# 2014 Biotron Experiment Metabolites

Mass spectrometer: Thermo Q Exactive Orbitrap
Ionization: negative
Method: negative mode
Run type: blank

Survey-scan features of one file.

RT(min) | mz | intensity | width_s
2.67 | 172.9700 | 1.9e4 | 6
2.67 | 340.8764 | 1.7e4 | 7
2.69 | 156.9251 | 2.1e4 | 13
2.70 | 143.0349 | 1.8e4 | 2
2.72 | 307.8552 | 2.1e4 | 2
2.73 | 75.0080 | 8.7e4 | 29
2.74 | 89.0094 | 2.5e4 | 19
2.74 | 374.9050 | 1.7e4 | 15
2.74 | 259.9185 | 1.5e4 | 7
2.74 | 290.9067 | 1.5e4 | 2
2.76 | 78.9584 | 3.2e4 | 14
2.76 | 134.9933 | 2.2e4 | 2
2.76 | 333.9144 | 1.8e4 | 4
2.76 | 131.0348 | 1.7e4 | 3
2.77 | 90.9922 | 5.0e4 | 4
2.77 | 306.8972 | 1.6e4 | 2
2.77 | 92.0065 | 1.5e5 | 77
2.77 | 111.0085 | 2.6e4 | 13
2.79 | 320.9239 | 2.6e4 | 9
2.79 | 352.9046 | 2.4e4 | 5
2.79 | 454.8438 | 1.9e4 | 4
2.79 | 444.8889 | 1.7e4 | 11
2.79 | 234.3691 | 1.5e4 | 8
2.80 | 242.9057 | 3.8e4 | 44
2.80 | 300.8898 | 2.0e4 | 8
2.80 | 313.9458 | 1.8e4 | 3
2.81 | 392.8746 | 2.7e4 | 12
2.81 | 196.9204 | 1.3e5 | 291
2.81 | 90.9806 | 2.1e4 | 21
2.83 | 202.9410 | 3.5e4 | 40
2.83 | 134.9934 | 2.4e4 | 5
2.84 | 318.8703 | 2.6e4 | 7
2.84 | 110.0357 | 2.2e4 | 7
2.84 | 188.8876 | 1.8e4 | 6
2.84 | 266.8471 | 1.7e4 | 3
2.85 | 155.9913 | 1.6e4 | 6
2.85 | 146.9610 | 1.4e5 | 20
2.85 | 146.9234 | 7.6e4 | 88
2.86 | 322.8717 | 2.7e4 | 7
2.86 | 184.9701 | 2.3e4 | 4
2.86 | 92.0249 | 2.1e4 | 10
2.86 | 382.9189 | 1.7e4 | 2
2.87 | 178.9036 | 1.9e4 | 3
2.88 | 342.8720 | 1.6e4 | 2
2.88 | 334.8774 | 2.0e4 | 7
2.88 | 374.9050 | 1.7e4 | 2
2.89 | 335.9125 | 1.6e4 | 4
2.89 | 241.8920 | 1.6e4 | 3
2.89 | 164.9052 | 1.5e4 | 4
2.91 | 355.8187 | 1.8e4 | 9
2.91 | 113.0172 | 1.8e4 | 25
2.92 | 134.9934 | 2.4e4 | 5
2.92 | 438.8711 | 1.9e4 | 6
2.92 | 324.9075 | 1.7e4 | 2
2.92 | 84.0085 | 1.6e4 | 6
2.92 | 396.8926 | 1.6e4 | 5
2.92 | 244.9231 | 1.6e4 | 3
2.92 | 136.9323 | 1.5e4 | 4
2.92 | 302.8982 | 2.0e4 | 4
2.93 | 159.8937 | 2.4e4 | 18
2.94 | 234.3693 | 1.6e4 | 3
2.96 | 78.9585 | 3.5e4 | 22
2.96 | 311.9338 | 2.2e4 | 21
2.96 | 111.0085 | 2.8e4 | 14
2.99 | 134.9934 | 2.5e4 | 4
2.99 | 90.9918 | 7.2e4 | 16
3.02 | 116.0253 | 1.6e4 | 6
3.03 | 313.9459 | 2.2e4 | 7
3.03 | 146.9610 | 1.5e5 | 16
3.03 | 282.9361 | 1.8e4 | 9
3.04 | 189.8889 | 2.0e4 | 7
3.05 | 100.0036 | 9.8e4 | 59
3.05 | 88.9658 | 2.5e4 | 3
3.05 | 302.8981 | 1.8e4 | 3
3.05 | 89.0097 | 3.0e4 | 21
3.05 | 134.9934 | 2.4e4 | 5
3.06 | 114.9515 | 1.9e4 | 11
3.06 | 155.9774 | 1.6e4 | 3
3.07 | 290.9342 | 4.8e4 | 225
3.07 | 324.8876 | 4.6e4 | 190
3.07 | 186.9172 | 2.5e4 | 12
3.07 | 152.9585 | 9.1e4 | 287
3.08 | 227.9000 | 1.8e4 | 11
3.08 | 302.8989 | 1.8e4 | 2
3.08 | 160.9401 | 1.6e4 | 6
3.09 | 198.8942 | 2.5e4 | 15
3.09 | 141.0192 | 1.8e4 | 5
3.10 | 234.3691 | 1.9e4 | 1
3.10 | 195.9241 | 1.7e4 | 6
3.10 | 412.8531 | 1.6e4 | 5
3.11 | 126.9792 | 9.7e4 | 7
3.11 | 89.0097 | 2.5e4 | 6
3.11 | 111.0085 | 2.5e4 | 18
3.11 | 91.0259 | 2.4e4 | 22
3.11 | 182.9772 | 1.7e4 | 19
3.12 | 264.9352 | 1.5e4 | 13
3.13 | 112.9724 | 2.7e4 | 47
3.13 | 276.9339 | 2.6e4 | 18
3.14 | 112.9535 | 1.8e4 | 15
3.15 | 134.9934 | 2.7e4 | 10
3.15 | 217.0349 | 1.7e4 | 7
3.15 | 117.9861 | 1.9e4 | 7
3.15 | 125.0242 | 1.8e4 | 16
3.17 | 384.8837 | 2.0e4 | 11
3.17 | 358.9217 | 1.9e4 | 10
3.18 | 114.0025 | 1.5e4 | 8
3.19 | 330.9225 | 2.5e4 | 11
3.19 | 327.9055 | 1.6e4 | 14
3.20 | 436.8775 | 2.1e4 | 6
3.20 | 131.0348 | 2.0e4 | 9
3.20 | 189.8889 | 1.8e4 | 5
3.20 | 194.9884 | 1.8e4 | 4
3.20 | 89.0238 | 8.5e4 | 81
3.20 | 88.9652 | 2.6e4 | 14
3.20 | 324.9074 | 2.1e4 | 6
3.20 | 217.0350 | 1.7e4 | 3
3.20 | 140.9805 | 1.7e4 | 6
3.20 | 241.8920 | 1.7e4 | 6
3.21 | 514.8922 | 2.0e4 | 3
3.21 | 146.9610 | 1.5e5 | 7
3.21 | 256.9369 | 1.7e4 | 2
3.22 | 379.9212 | 1.6e4 | 2
3.22 | 75.0080 | 8.5e4 | 4
3.22 | 181.9319 | 2.3e4 | 9
3.24 | 308.9144 | 7.5e4 | 326
3.24 | 128.9805 | 5.0e4 | 279
3.24 | 249.9184 | 1.6e4 | 1
3.27 | 96.9597 | 1.5e5 | 6
3.28 | 156.9626 | 1.5e4 | 3
3.28 | 159.9790 | 1.7e4 | 10
3.29 | 146.9610 | 1.4e5 | 2
3.29 | 134.9933 | 2.1e4 | 1
3.29 | 156.9251 | 1.9e4 | 16
3.29 | 312.8947 | 1.8e4 | 2
3.30 | 88.9659 | 2.2e4 | 6
3.30 | 174.9262 | 1.7e4 | 3
3.31 | 228.9400 | 2.1e4 | 2
3.31 | 116.9472 | 2.0e4 | 5
3.33 | 173.9369 | 5.2e4 | 352
3.33 | 327.9056 | 1.7e4 | 3
3.33 | 75.0080 | 7.1e4 | 3
3.33 | 189.8889 | 2.4e4 | 5
3.33 | 400.8562 | 2.0e4 | 6
3.34 | 366.8613 | 2.1e4 | 18
3.34 | 184.9701 | 2.0e4 | 4
3.35 | 438.8714 | 1.5e4 | 5
3.36 | 239.9026 | 2.0e4 | 17
3.36 | 275.9182 | 1.5e4 | 5
3.37 | 112.9540 | 1.7e4 | 10
3.37 | 374.9055 | 1.7e4 | 4
3.38 | 246.9704 | 1.6e4 | 4
3.39 | 470.8856 | 1.9e4 | 3
3.39 | 332.9155 | 1.7e4 | 2
3.40 | 89.0097 | 2.5e4 | 2
3.40 | 91.0262 | 2.0e4 | 2
3.40 | 113.0177 | 1.8e4 | 18
3.41 | 333.9144 | 1.6e4 | 9
3.42 | 75.0080 | 7.6e4 | 7
3.42 | 134.9933 | 2.0e4 | 2
3.42 | 317.9512 | 1.7e4 | 3
3.42 | 248.8997 | 1.7e4 | 8
3.42 | 140.9861 | 1.7e4 | 12
3.44 | 138.8600 | 1.8e4 | 2
3.44 | 143.0349 | 1.7e4 | 9
3.44 | 139.0036 | 1.5e4 | 5
3.45 | 113.0174 | 1.9e4 | 7
3.45 | 302.8983 | 1.9e4 | 3
3.45 | 130.9657 | 1.6e4 | 3
3.45 | 420.9060 | 1.6e4 | 4
3.46 | 303.9132 | 1.8e4 | 8
3.46 | 198.8941 | 2.5e4 | 2
3.47 | 259.9185 | 1.7e4 | 15
3.47 | 250.9645 | 1.5e4 | 2
3.48 | 75.0081 | 7.7e4 | 11
3.48 | 464.8672 | 1.6e4 | 3
3.49 | 250.9152 | 1.6e4 | 10
3.50 | 160.9124 | 1.9e4 | 3
3.50 | 294.9532 | 1.6e4 | 3
3.51 | 91.0260 | 2.3e4 | 7
3.51 | 256.9368 | 1.9e4 | 2
3.52 | 134.9933 | 2.2e4 | 2
3.53 | 92.9744 | 2.4e4 | 5
3.53 | 197.9021 | 1.6e4 | 10
3.54 | 146.9610 | 1.4e5 | 13
3.54 | 113.0171 | 1.8e4 | 7
3.54 | 308.8634 | 1.7e4 | 3
3.54 | 524.8473 | 1.6e4 | 9
3.55 | 158.8929 | 1.9e4 | 3
3.56 | 134.9933 | 1.5e4 | 1
3.57 | 327.9056 | 1.8e4 | 4
3.58 | 332.9153 | 1.8e4 | 9
3.59 | 247.9224 | 1.7e4 | 3
3.59 | 246.9229 | 1.6e4 | 5
3.59 | 202.9608 | 2.3e4 | 22
3.59 | 112.9536 | 1.7e4 | 9
3.60 | 92.0064 | 1.5e5 | 8
3.61 | 284.8680 | 1.7e4 | 11
3.61 | 88.0115 | 1.6e4 | 2
3.62 | 536.8969 | 1.5e4 | 3
3.63 | 324.9074 | 2.0e4 | 6
3.63 | 313.9457 | 1.6e4 | 5
3.64 | 232.9315 | 1.7e4 | 7
3.65 | 100.0036 | 9.3e4 | 42
3.66 | 140.9861 | 2.0e4 | 7
3.68 | 146.9610 | 1.5e5 | 11
3.68 | 208.9372 | 1.6e4 | 3
3.68 | 89.0095 | 2.5e4 | 2
3.68 | 113.0171 | 1.9e4 | 24
3.69 | 169.9452 | 2.1e4 | 36
3.69 | 170.9214 | 6.8e4 | 276
3.69 | 334.9237 | 3.0e4 | 14
3.69 | 320.9240 | 2.2e4 | 9
3.69 | 249.9186 | 1.7e4 | 3
3.70 | 134.9934 | 2.2e4 | 8
3.70 | 197.9203 | 1.5e4 | 8
3.72 | 240.9283 | 1.2e5 | 310
3.73 | 262.8920 | 2.3e4 | 23
3.73 | 112.9540 | 1.9e4 | 10
3.73 | 224.9625 | 1.2e5 | 296
3.73 | 186.9647 | 6.0e4 | 283
3.73 | 134.9934 | 2.7e4 | 6
3.74 | 306.9255 | 1.4e5 | 209
3.74 | 262.9354 | 1.0e5 | 271
3.74 | 228.9597 | 1.0e5 | 275
3.74 | 240.9103 | 6.0e4 | 137
3.74 | 178.9831 | 5.4e4 | 190
3.74 | 244.9291 | 2.3e4 | 11
3.75 | 146.9465 | 7.1e4 | 311
3.75 | 202.9691 | 2.1e4 | 7
3.75 | 178.9576 | 8.4e4 | 290
3.75 | 148.9435 | 2.8e4 | 23
3.75 | 110.0358 | 1.6e4 | 8
3.76 | 88.9967 | 4.7e4 | 30
3.76 | 396.8930 | 1.7e4 | 13
3.76 | 228.9400 | 1.5e4 | 5
3.76 | 88.9784 | 4.4e4 | 36
3.77 | 89.0097 | 2.8e4 | 7
3.77 | 91.0258 | 2.1e4 | 7
3.77 | 246.9448 | 1.4e5 | 297
3.77 | 112.9724 | 2.5e4 | 20
3.77 | 136.0151 | 1.7e4 | 2
3.78 | 92.0065 | 1.5e5 | 4
3.78 | 284.9171 | 4.1e4 | 219
3.78 | 298.9158 | 1.8e4 | 8
3.79 | 217.0350 | 1.7e4 | 5
3.79 | 366.8612 | 2.1e4 | 10
3.80 | 84.9902 | 1.3e5 | 302
3.80 | 424.9193 | 5.6e4 | 219
3.80 | 259.9186 | 1.7e4 | 4
3.80 | 306.8982 | 1.6e4 | 2
3.80 | 262.9116 | 1.7e4 | 4
3.81 | 75.0080 | 8.1e4 | 35
3.81 | 334.8771 | 2.0e4 | 3
3.83 | 146.9610 | 1.4e5 | 11
3.83 | 134.9933 | 1.7e4 | 2
3.84 | 470.8855 | 1.9e4 | 5
3.86 | 374.9044 | 2.0e4 | 4
3.86 | 134.9933 | 1.9e4 | 1
3.86 | 126.0196 | 1.8e4 | 8
3.86 | 355.8187 | 1.9e4 | 6
3.86 | 189.8889 | 1.5e4 | 6
3.87 | 227.9000 | 1.6e4 | 2
3.87 | 78.9585 | 3.6e4 | 48
3.88 | 143.0349 | 1.9e4 | 1
3.88 | 382.9190 | 1.7e4 | 4
3.90 | 310.8572 | 1.9e4 | 4
3.90 | 266.8475 | 1.7e4 | 3
3.91 | 89.0097 | 2.6e4 | 6
3.91 | 404.8449 | 1.6e4 | 5
3.92 | 128.0354 | 2.1e4 | 11
3.92 | 156.9626 | 1.8e4 | 4
3.92 | 400.8562 | 1.8e4 | 7
3.92 | 92.0065 | 1.5e5 | 8
3.92 | 216.9288 | 2.3e4 | 58
3.93 | 129.0194 | 2.7e4 | 11
3.94 | 90.9937 | 3.2e4 | 9
3.94 | 90.9801 | 2.3e4 | 5
3.96 | 125.0243 | 1.9e4 | 10
3.97 | 112.9535 | 1.9e4 | 10
3.97 | 91.0265 | 2.1e4 | 3
3.98 | 146.9610 | 1.5e5 | 9
3.98 | 160.9125 | 2.0e4 | 7
3.98 | 119.0249 | 1.6e4 | 10
3.99 | 256.9548 | 2.3e4 | 15
4.00 | 134.9934 | 2.3e4 | 3
4.00 | 232.9312 | 1.8e4 | 5
4.00 | 145.9418 | 1.6e4 | 6
4.01 | 234.3690 | 1.7e4 | 6
4.01 | 266.8473 | 1.7e4 | 2
4.01 | 318.8703 | 2.2e4 | 5
4.02 | 88.9661 | 1.7e4 | 5
4.02 | 142.9960 | 1.5e4 | 7
4.03 | 332.9153 | 1.9e4 | 1
4.03 | 113.0174 | 1.7e4 | 9
4.04 | 134.9935 | 2.4e4 | 1
4.04 | 303.9134 | 1.9e4 | 7
4.05 | 290.9069 | 1.6e4 | 2
4.05 | 141.0193 | 1.6e4 | 15
4.06 | 317.9510 | 1.8e4 | 11
4.06 | 78.9585 | 3.3e4 | 2
4.08 | 268.9521 | 6.7e4 | 285
4.08 | 134.9934 | 2.0e4 | 5
4.08 | 335.9116 | 1.8e4 | 6
4.09 | 114.9515 | 1.8e4 | 10
4.09 | 146.9610 | 1.5e5 | 10
4.09 | 332.8953 | 2.5e4 | 3
4.09 | 303.9133 | 1.9e4 | 1
4.09 | 219.0507 | 1.6e4 | 5
4.09 | 464.8689 | 1.6e4 | 3
4.10 | 88.9658 | 1.8e4 | 2
4.11 | 194.9463 | 1.8e4 | 6
4.12 | 126.9516 | 1.8e4 | 2
4.12 | 114.0024 | 1.6e4 | 5
4.12 | 142.9960 | 1.7e4 | 5
4.13 | 272.9437 | 1.6e4 | 2
4.14 | 302.8949 | 2.6e4 | 58
4.15 | 228.9400 | 1.7e4 | 2
4.16 | 130.9656 | 1.9e4 | 5
4.16 | 196.8848 | 2.0e4 | 13
4.16 | 113.0172 | 1.9e4 | 11
4.16 | 145.9417 | 1.7e4 | 20
4.16 | 214.9336 | 1.6e4 | 3
4.17 | 134.9934 | 2.6e4 | 4
4.17 | 247.9225 | 1.7e4 | 9
4.18 | 146.9234 | 6.2e4 | 45
4.18 | 189.8890 | 2.0e4 | 3
4.18 | 234.3689 | 2.0e4 | 2
4.19 | 139.0148 | 1.8e4 | 2
4.20 | 89.0098 | 2.2e4 | 3
4.20 | 91.0261 | 2.2e4 | 2
4.21 | 294.9530 | 2.0e4 | 3
4.21 | 259.9184 | 1.6e4 | 10
4.22 | 157.0116 | 2.3e4 | 68
4.22 | 111.0086 | 2.3e4 | 14
4.23 | 134.9934 | 2.1e4 | 3
4.24 | 178.9034 | 2.3e4 | 3
4.24 | 234.3690 | 1.6e4 | 4
4.25 | 382.9191 | 1.9e4 | 4
4.25 | 90.9808 | 1.9e4 | 6
4.26 | 138.8601 | 2.0e4 | 6
4.28 | 318.8291 | 3.6e4 | 181
4.29 | 75.0080 | 7.1e4 | 9
4.31 | 134.9934 | 2.5e4 | 6
4.31 | 156.8946 | 2.5e4 | 9
4.31 | 190.8881 | 2.2e4 | 2
4.31 | 186.9171 | 2.0e4 | 4
4.31 | 508.8752 | 1.7e4 | 2
4.31 | 208.9373 | 1.6e4 | 2
4.31 | 327.9056 | 1.7e4 | 7
4.32 | 91.0260 | 2.4e4 | 8
4.32 | 536.8958 | 1.6e4 | 10
4.32 | 181.9318 | 1.6e4 | 5
4.33 | 332.8952 | 2.3e4 | 11
4.34 | 98.9554 | 1.6e4 | 5
4.35 | 198.8941 | 2.6e4 | 22
4.35 | 464.8686 | 1.5e4 | 4
4.37 | 78.9584 | 3.3e4 | 13
4.37 | 112.9535 | 1.8e4 | 6
4.38 | 208.9466 | 6.7e4 | 291
4.38 | 134.9934 | 2.5e4 | 3
4.38 | 284.8681 | 1.7e4 | 4
4.39 | 244.9473 | 1.6e4 | 14
4.40 | 266.9048 | 2.8e4 | 33
4.40 | 90.9801 | 2.4e4 | 6
4.40 | 400.8562 | 1.6e4 | 7
4.41 | 236.9156 | 2.6e4 | 5
4.41 | 332.9154 | 1.7e4 | 5
4.43 | 302.8984 | 1.8e4 | 6
4.44 | 75.0080 | 8.5e4 | 8
4.44 | 89.0100 | 2.0e4 | 7
4.46 | 78.9584 | 3.0e4 | 7
4.46 | 150.9628 | 4.7e4 | 272
4.46 | 371.8999 | 2.2e4 | 7
4.46 | 134.9933 | 1.9e4 | 2
4.48 | 112.9536 | 1.8e4 | 6
4.50 | 89.0097 | 2.3e4 | 3
4.50 | 113.0171 | 1.9e4 | 14
4.50 | 92.9275 | 1.6e4 | 12
4.52 | 130.9836 | 1.8e4 | 2
4.52 | 464.8682 | 1.7e4 | 6
4.52 | 117.9861 | 2.1e4 | 6
4.52 | 140.9861 | 1.8e4 | 8
4.52 | 219.0505 | 1.5e4 | 4
4.53 | 308.8631 | 1.7e4 | 3
4.53 | 90.9930 | 5.7e4 | 3
4.54 | 436.8772 | 2.1e4 | 8
4.54 | 470.8856 | 1.6e4 | 6
4.55 | 286.9330 | 3.8e4 | 80
4.57 | 111.0085 | 2.1e4 | 3
4.57 | 134.9934 | 2.0e4 | 5
4.57 | 247.9224 | 1.7e4 | 6
4.58 | 75.0080 | 7.2e4 | 2
4.59 | 88.9652 | 2.5e4 | 2
4.59 | 374.9052 | 2.2e4 | 22
4.59 | 112.9536 | 1.8e4 | 7
4.59 | 333.9144 | 1.6e4 | 10
4.61 | 233.9303 | 1.9e4 | 6
4.61 | 246.9229 | 1.7e4 | 11
4.62 | 128.9472 | 4.8e4 | 356
4.62 | 186.9172 | 1.8e4 | 13
